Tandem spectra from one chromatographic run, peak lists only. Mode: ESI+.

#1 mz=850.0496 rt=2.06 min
m/z = 107.0460 227.9202 236.9639 248.9217 266.9169 267.9988 318.9433 438.0425 479.1051 563.9603 664.9824 808.0102 808.9866 850.0534
height = 5 6 8 6 5 5 5 7 5 6 5 100 18 31

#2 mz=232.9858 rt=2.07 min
m/z = 125.9389 125.9864 145.0136 153.0305 154.0304 163.0307 170.0613 177.0608 187.0844 192.9987 215.0548 215.0889 217.1183 232.9847
height = 16 10 13 26 16 9 10 10 8 21 15 11 16 100

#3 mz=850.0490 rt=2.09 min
m/z = 165.9480 232.0154 232.9948 257.9358 298.9219 373.9760 455.9707 472.9894 659.0625 675.9758 676.0237 808.0048 809.0046 850.0391
height = 5 5 10 5 6 5 5 6 6 7 6 100 16 32

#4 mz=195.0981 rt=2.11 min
m/z = 135.0430 135.0793 150.9652 151.0174 154.1213 154.9785 158.0799
height = 100 31 35 42 30 31 32

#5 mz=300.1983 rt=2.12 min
m/z = 123.1183 143.0934 145.0482 159.0636 162.0745 193.1389 202.1068 203.1102 216.1238 224.0984 245.1470 250.1526 272.1731 300.1988
height = 18 14 6 4 8 56 8 5 11 4 7 23 5 100

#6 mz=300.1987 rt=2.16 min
m/z = 95.0876 99.0467 125.1263 162.0775 193.1399 202.1091 206.1474 216.1247 250.1558 253.0037 255.1839 259.0204 261.9148 263.8880
height = 38 38 70 49 77 100 69 43 36 34 56 38 37 35

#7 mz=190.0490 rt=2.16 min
m/z = 84.9647 85.0643 88.9509 105.0700 105.9634 121.9693 134.0608 148.9185 150.0901 157.0083 162.9656 166.9788 173.0426 190.0493
height = 54 58 39 36 38 47 64 47 43 53 36 50 46 100

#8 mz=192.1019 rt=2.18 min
m/z = 108.0842 114.9961 133.0155 134.0629 134.9409 135.0432 151.0512 152.9512 164.0445 164.0737 164.9853 177.1612 180.9805 192.1032
height = 7 4 8 5 4 12 6 5 4 5 4 5 7 100

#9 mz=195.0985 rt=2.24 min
m/z = 83.0463 91.0543 118.0950 118.9218 121.0264 134.9533 145.0276 152.9327 153.9478 170.9722 171.0064 171.9524 181.0538 195.0974
height = 14 14 12 12 26 14 20 12 22 12 15 14 14 100

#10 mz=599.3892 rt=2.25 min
m/z = 181.0210 216.1192 227.0866 243.1392 244.8473 307.8257 310.0769 399.0257 435.0488 435.9759 484.8694 538.0936 558.8749 599.3901
height = 17 27 17 18 16 17 15 22 17 15 22 24 17 100

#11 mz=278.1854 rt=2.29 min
m/z = 81.0673 112.9882 115.0798 123.1153 140.1418 159.0640 167.0793 171.1224 189.0064 216.1238 217.1248 226.0771 247.0344 278.1856
height = 7 8 7 16 12 8 7 29 8 13 14 7 7 100

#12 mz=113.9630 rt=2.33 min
m/z = 90.9469 113.9636
height = 27 100

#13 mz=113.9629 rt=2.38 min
m/z = 90.9500 96.0460 100.0044 113.9626
height = 8 11 12 100

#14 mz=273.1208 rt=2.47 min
m/z = 119.0850 132.0014 150.9679 153.0900 158.0394 160.1398 183.0479 189.0331 195.0946 230.9944 250.9392 256.0217 264.9195 273.1227
height = 11 8 7 11 8 10 9 10 8 12 16 9 8 100

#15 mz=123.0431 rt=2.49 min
m/z = 79.0553 82.9379 88.9313 95.0470 112.0450 114.9651 123.0423
height = 37 12 10 19 10 11 100

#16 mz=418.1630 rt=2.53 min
m/z = 85.0296 141.0258 142.9793 162.9108 168.0566 169.0570 170.0559 173.0091 184.9507 324.0581 357.1626 362.0929 363.8794 418.1667
height = 10 11 11 13 100 16 21 13 10 12 10 18 11 79

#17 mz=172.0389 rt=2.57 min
m/z = 83.0865 84.9571 111.0776 113.0263 115.0066 130.0100 131.0240 131.9299 143.1751 143.9966 145.0447 149.9410 160.0388 172.0379
height = 18 16 12 12 16 15 9 9 12 28 12 31 12 100

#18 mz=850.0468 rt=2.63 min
m/z = 165.9380 175.9899 299.9296 310.9698 359.9477 363.0129 397.9002 403.9479 565.9974 654.9300 675.9894 808.0031 808.9995 850.0366
height = 7 9 6 6 12 6 6 7 6 6 16 100 7 21

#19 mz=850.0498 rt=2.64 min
m/z = 166.0277 229.9205 245.9405 246.9244 299.9259 461.3292 469.0388 517.2177 523.9749 675.9749 688.7887 807.9987 809.0176 850.0526
height = 5 5 8 6 7 6 6 6 6 6 5 100 19 13

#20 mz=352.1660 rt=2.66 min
m/z = 107.0518 120.0806 121.0854 143.0663 144.0791 146.0625 188.0705 189.0059 189.0736 202.9210 205.0975 306.1567 345.2485 352.1678
height = 3 72 10 3 2 7 39 3 5 2 56 3 3 100

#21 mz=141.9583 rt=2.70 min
m/z = 82.0178 85.0278 88.9249 97.9889 99.0818 105.0201 113.0586 115.9640
height = 14 100 16 37 30 14 13 15

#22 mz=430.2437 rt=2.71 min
m/z = 115.0353 123.1152 130.0607 135.0079 139.0074 159.0645 160.0659 167.0641 216.0581 216.1230 217.1209 246.9090 395.9838 430.2458
height = 3 5 2 2 2 11 2 2 2 45 7 2 2 100

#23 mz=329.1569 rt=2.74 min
m/z = 137.0542 154.0933 155.0697 165.1172 175.0685 197.0789 212.9990 229.0815 254.9328 255.1254 256.1208 261.8238 269.2877 329.1552
height = 19 13 14 14 14 13 13 17 15 22 18 18 14 100

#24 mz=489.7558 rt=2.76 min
m/z = 118.0639 143.1175 159.0636 188.0366 202.1059 216.1223 250.1579 286.1331 358.9389 389.1137 450.2654 451.1524 487.0983 489.7583
height = 16 15 24 17 17 22 20 16 15 25 18 16 15 100

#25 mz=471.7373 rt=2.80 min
m/z = 86.0957 132.1023 169.0749 195.0873 245.1837 296.1508 306.1167 324.1545 397.1920 397.6895 406.1900 406.6867 462.7246 471.7401
height = 100 34 5 6 11 11 6 5 13 5 8 6 5 4

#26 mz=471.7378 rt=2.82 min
m/z = 86.0967 132.1024 159.0922 165.0720 245.1855 296.1507 306.1177 383.1859 397.1417 397.1903 397.6823 406.1892 453.1761 463.7312
height = 100 43 22 9 24 17 8 9 8 27 19 15 10 8

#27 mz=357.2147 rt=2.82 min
m/z = 81.0694 102.0919 123.1146 143.0940 145.0479 156.0988 159.0655 184.1305 202.1068 216.1246 217.1297 250.1532 263.1678 357.2154
height = 8 6 14 28 11 9 13 9 21 38 7 100 8 99

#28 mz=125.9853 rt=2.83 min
m/z = 84.9587 103.9918
height = 100 4

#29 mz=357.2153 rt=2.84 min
m/z = 99.0430 123.1171 131.0061 143.0943 145.0480 156.1008 159.0663 202.1078 203.1148 213.1209 216.1221 250.1553 251.1557 357.2151
height = 6 24 4 6 7 4 11 7 6 5 13 70 4 100

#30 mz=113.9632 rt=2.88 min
m/z = 86.9079 90.9491 96.0444 113.9635
height = 6 13 10 100

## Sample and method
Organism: Homo sapiens
Acquired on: maXis 4G
Preparation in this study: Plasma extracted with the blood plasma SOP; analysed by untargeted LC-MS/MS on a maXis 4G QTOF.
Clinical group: liver cirrhosis
Material: blood plasma
Study: Nobel twin study blood plasma
Keywords: blood, serum, twins, NAFLD, Cirrhosis
